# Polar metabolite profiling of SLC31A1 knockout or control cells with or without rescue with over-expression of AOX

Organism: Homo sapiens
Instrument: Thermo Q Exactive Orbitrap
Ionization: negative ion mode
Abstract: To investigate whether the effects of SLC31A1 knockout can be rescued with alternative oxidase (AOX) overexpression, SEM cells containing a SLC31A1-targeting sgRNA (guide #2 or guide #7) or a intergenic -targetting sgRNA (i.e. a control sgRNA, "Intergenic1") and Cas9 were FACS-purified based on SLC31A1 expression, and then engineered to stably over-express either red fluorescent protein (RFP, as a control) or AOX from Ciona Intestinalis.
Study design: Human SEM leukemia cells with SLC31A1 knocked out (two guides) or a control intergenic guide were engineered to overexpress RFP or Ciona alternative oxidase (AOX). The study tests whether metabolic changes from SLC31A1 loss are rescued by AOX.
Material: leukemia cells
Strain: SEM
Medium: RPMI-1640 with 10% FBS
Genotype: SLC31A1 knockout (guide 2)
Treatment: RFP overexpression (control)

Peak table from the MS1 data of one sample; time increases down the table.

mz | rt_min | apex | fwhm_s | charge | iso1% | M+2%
227.202 | 9.30 | 1.3e5 | 12 | - | - | -
479.084 | 9.30 | 1.2e5 | 4 | - | - | -
319.080 | 9.30 | 1.1e5 | 14 | - | - | -
294.056 | 9.30 | 8.7e4 | 6 | - | - | -
396.068 | 9.30 | 8.2e4 | 4 | - | - | -
371.063 | 9.30 | 8.0e4 | 7 | - | - | -
112.988 | 9.32 | 1.3e6 | 7 | - | - | -
389.035 | 9.32 | 1.8e5 | 21 | - | - | -
366.069 | 9.32 | 1.8e5 | 21 | - | - | -
246.023 | 9.32 | 1.5e5 | 7 | - | - | -
121.041 | 9.32 | 1.3e5 | 27 | - | - | -
118.030 | 9.32 | 1.1e5 | 16 | - | - | -
296.071 | 9.32 | 1.0e5 | 4 | - | - | -
275.014 | 9.32 | 9.6e4 | 4 | - | - | -
601.127 | 9.32 | 9.0e4 | 4 | - | - | -
246.034 | 9.32 | 8.5e4 | 4 | - | - | -
295.068 | 9.35 | 3.8e5 | 37 | - | - | -
148.994 | 9.35 | 2.5e5 | 55 | - | - | -
200.998 | 9.35 | 2.0e5 | 36 | - | - | -
96.977 | 9.35 | 2.0e5 | 150 | - | - | -
515.088 | 9.35 | 1.1e5 | 13 | - | - | -
259.985 | 9.35 | 1.0e5 | 4 | - | - | -
392.064 | 9.35 | 1.0e5 | 6 | - | - | -
278.003 | 9.35 | 8.7e4 | 4 | - | - | -
237.062 | 9.35 | 8.3e4 | 4 | - | - | -
459.059 | 9.35 | 7.7e4 | 4 | - | - | -
363.058 | 9.37 | 3.1e5 | 15 | - | - | -
152.060 | 9.37 | 1.1e6 | 12 | - | - | -
218.031 | 9.37 | 1.1e6 | 58 | - | - | -
102.056 | 9.37 | 8.8e5 | 13 | - | - | -
74.025 | 9.37 | 5.8e5 | 19 | - | - | -
213.982 | 9.37 | 4.9e5 | 40 | - | - | -
104.035 | 9.37 | 4.5e5 | 13 | - | - | -
129.039 | 9.37 | 4.2e5 | 15 | - | - | -
405.068 | 9.37 | 3.7e5 | 24 | - | - | -
344.061 | 9.37 | 3.2e5 | 9 | - | - | -
273.025 | 9.37 | 2.1e5 | 16 | - | - | -
345.083 | 9.37 | 2.1e5 | 13 | - | - | -
147.043 | 9.37 | 1.9e5 | 10 | - | - | -
535.027 | 9.37 | 1.8e5 | 16 | - | - | -
108.042 | 9.37 | 1.7e5 | 12 | - | - | -
361.041 | 9.37 | 1.3e5 | 9 | - | - | -
189.004 | 9.37 | 1.3e5 | 9 | - | - | -
279.072 | 9.37 | 1.2e5 | 28 | - | - | -
355.052 | 9.37 | 1.1e5 | 19 | - | - | -
129.092 | 9.37 | 9.9e4 | 6 | - | - | -
164.989 | 9.37 | 9.6e4 | 7 | - | - | -
609.116 | 9.37 | 8.8e4 | 12 | - | - | -
243.051 | 9.37 | 8.7e4 | 4 | - | - | -
147.052 | 9.37 | 8.6e4 | 7 | - | - | -
399.080 | 9.37 | 8.3e4 | 4 | - | - | -
325.067 | 9.37 | 7.8e4 | 30 | - | - | -
278.999 | 9.39 | 1.9e5 | 24 | - | - | -
168.028 | 9.40 | 4.2e5 | 12 | - | - | -
377.073 | 9.40 | 2.7e5 | 16 | - | - | -
171.030 | 9.40 | 2.0e5 | 37 | - | - | -
143.035 | 9.40 | 1.5e5 | 22 | - | - | -
390.081 | 9.40 | 1.4e5 | 9 | - | - | -
215.020 | 9.40 | 1.3e5 | 9 | - | - | -
426.098 | 9.40 | 1.0e5 | 4 | - | - | -
497.078 | 9.40 | 8.8e4 | 21 | - | - | -
315.082 | 9.40 | 8.6e4 | 9 | - | - | -
426.956 | 9.42 | 7.2e5 | 20 | - | - | -
229.036 | 9.42 | 2.4e5 | 15 | - | - | -
175.033 | 9.42 | 1.4e6 | 9 | - | - | -
261.073 | 9.42 | 2.5e5 | 12 | - | - | -
164.028 | 9.42 | 1.4e5 | 12 | - | - | -
88.012 | 9.42 | 1.2e5 | 7 | - | - | -
286.920 | 9.42 | 1.2e5 | 64 | - | - | -
303.053 | 9.42 | 1.0e5 | 4 | - | - | -
382.064 | 9.42 | 9.6e4 | 4 | - | - | -
223.028 | 9.42 | 7.3e4 | 4 | - | - | -
121.030 | 9.45 | 6.2e5 | 379 | - | - | -
153.031 | 9.45 | 1.7e5 | 46 | - | - | -
183.030 | 9.45 | 1.7e5 | 13 | - | - | -
114.020 | 9.45 | 1.7e5 | 37 | - | - | -
381.105 | 9.45 | 1.7e5 | 36 | - | - | -
149.046 | 9.45 | 1.6e5 | 7 | - | - | -
102.020 | 9.45 | 1.5e5 | 28 | - | - | -
144.030 | 9.45 | 1.4e5 | 18 | - | - | -
157.087 | 9.45 | 1.0e5 | 9 | - | - | -
143.072 | 9.45 | 1.0e5 | 10 | - | - | -
465.091 | 9.45 | 9.7e4 | 12 | - | - | -
369.003 | 9.45 | 7.9e4 | 12 | - | - | -
123.057 | 9.45 | 7.8e4 | 6 | - | - | -
262.057 | 9.45 | 7.7e4 | 19 | - | - | -
387.068 | 9.45 | 7.2e4 | 12 | - | - | -
112.988 | 9.47 | 1.6e6 | 21 | - | - | -
214.049 | 9.47 | 1.1e6 | 13 | - | - | -
534.123 | 9.47 | 4.4e5 | 7 | - | - | -
130.051 | 9.47 | 4.2e5 | 27 | - | - | -
100.040 | 9.47 | 3.2e5 | 82 | - | - | -
477.070 | 9.47 | 3.0e5 | 21 | - | - | -
160.025 | 9.47 | 2.2e5 | 24 | - | - | -
185.969 | 9.47 | 1.8e5 | 13 | - | - | -
171.139 | 9.47 | 1.8e5 | 74 | - | - | -
211.025 | 9.47 | 1.5e5 | 9 | - | - | -
161.046 | 9.47 | 1.3e5 | 10 | - | - | -
112.004 | 9.47 | 1.3e5 | 9 | - | - | -
350.074 | 9.47 | 1.3e5 | 4 | - | - | -
